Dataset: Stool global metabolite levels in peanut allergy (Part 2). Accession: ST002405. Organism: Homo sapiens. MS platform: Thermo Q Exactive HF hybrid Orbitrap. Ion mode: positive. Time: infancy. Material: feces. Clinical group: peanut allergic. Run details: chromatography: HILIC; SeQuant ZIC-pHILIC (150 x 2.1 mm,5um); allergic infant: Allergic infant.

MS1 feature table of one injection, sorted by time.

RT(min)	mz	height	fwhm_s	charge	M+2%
11.23	261.1457	1.8e5	18	-	-
11.23	270.1168	1.8e5	24	-	-
11.23	270.1194	1.8e5	22	-	-
11.23	90.0863	1.7e5	13	-	-
11.23	90.0252	1.7e5	10	-	-
11.23	147.0766	1.7e5	7	-	-
11.23	302.1436	1.5e5	13	-	-
11.23	146.9806	1.3e5	15	-	-
11.23	246.0984	1.3e5	18	-	-
11.23	701.2115	1.2e5	13	-	-
11.23	414.1258	1.1e5	7	-	-
11.23	328.1221	9.7e4	10	-	-
11.23	244.0802	9.4e4	34	-	-
11.25	213.0982	4.9e5	12	-	-
11.25	230.0969	3.1e5	14	-	-
11.25	203.1017	2.6e5	27	-	-
11.25	317.1915	2.0e5	21	-	-
11.25	88.0764	1.7e5	51	-	-
11.25	302.1455	1.4e5	10	-	-
11.25	236.0811	1.4e5	14	-	-
11.25	259.1415	1.3e5	13	-	-
11.25	218.1338	1.3e5	12	-	-
11.27	265.1102	6.1e5	18	1	-
11.27	229.1304	3.6e5	21	1	-
11.27	230.0946	2.1e5	18	-	-
11.27	178.0715	1.6e5	22	-	-
11.27	245.2065	1.1e5	20	-	-
11.27	129.0922	1.0e5	15	-	-
11.27	333.0774	9.0e4	27	-	-
11.29	90.0404	6.3e5	15	-	-
11.29	261.1432	2.1e5	14	-	-
11.29	342.1048	1.9e5	18	-	-
11.29	259.1385	1.3e5	14	-	-
11.29	192.0769	1.1e5	7	-	-
11.29	88.0400	1.1e5	19	-	-
11.29	474.1726	1.0e5	7	-	-
11.29	384.1525	9.6e4	4	-	-
11.29	129.0929	9.1e4	17	-	-
11.29	102.0920	8.8e4	5	-	-
11.32	335.0960	3.2e5	36	1	-
11.32	204.0869	2.8e5	25	-	-
11.32	249.1456	2.6e5	15	1	-
11.32	149.0642	2.3e5	16	-	-
11.32	342.1012	2.2e5	20	-	-
11.32	239.1401	1.8e5	15	-	-
11.32	146.9809	1.7e5	8	-	-
11.32	406.1304	1.3e5	20	-	-
11.32	222.0432	1.0e5	6	-	-
11.32	333.0806	9.7e4	13	-	-
11.32	208.0823	8.7e4	19	-	-
11.34	148.0433	3.5e5	15	-	-
11.34	249.1432	1.9e5	16	1	-
11.34	239.1378	1.6e5	20	-	-
11.34	208.0646	1.4e5	8	-	-
11.34	245.2042	1.4e5	16	-	-
11.34	309.1275	1.1e5	17	-	-
11.34	123.0408	9.3e4	18	-	-
11.37	171.0768	6.0e5	12	1	-
11.37	280.1207	1.6e5	11	1	-
11.37	354.2831	1.4e5	11	-	-
11.37	106.0867	1.0e5	22	-	-
11.37	217.0327	1.0e5	14	-	-
11.37	178.1078	9.3e4	12	-	-
11.37	202.0712	9.0e4	12	-	-
11.39	335.0932	4.1e5	33	-	-
11.39	401.1149	2.1e5	10	-	-
11.39	162.1128	1.9e5	13	-	-
11.39	146.1180	1.7e5	19	-	-
11.39	162.0766	1.1e5	7	-	-
11.39	97.9920	1.1e5	8	-	-
11.39	309.1306	9.6e4	17	-	-
11.41	144.0660	1.8e5	16	-	-
11.41	155.1548	1.1e5	13	-	-
11.43	269.1143	2.3e5	15	-	-
11.43	401.1192	1.7e5	6	-	-
11.43	127.1233	1.6e5	9	-	-
11.43	167.0490	9.7e4	9	-	-
11.45	367.1484	2.8e5	19	1	-
11.45	169.0976	2.7e5	22	-	-
11.45	269.1118	2.4e5	13	-	-
11.45	148.0045	1.7e5	17	-	-
11.45	214.0720	1.4e5	16	-	-
11.45	106.0871	1.1e5	13	-	-
11.45	328.1255	9.8e4	14	-	-
11.45	189.4495	9.2e4	13	-	-
11.47	256.0936	5.7e5	16	1	11
11.47	72.0815	5.1e5	27	-	-
11.47	190.1183	5.0e5	16	-	-
11.47	367.1517	2.6e5	15	1	-
11.47	133.0694	1.7e5	8	-	-
11.47	330.1374	1.7e5	38	-	-
11.47	84.0815	1.5e5	9	-	-
11.47	143.0490	1.4e5	12	-	-
11.47	189.1702	1.4e5	11	-	-
11.47	263.0858	1.1e5	11	-	-
11.47	219.0983	1.0e5	12	-	-
11.47	199.0582	9.4e4	15	-	-
11.47	274.1409	9.3e4	20	-	-
11.49	256.0917	5.6e5	12	1	11
11.49	171.1132	3.6e5	23	-	-
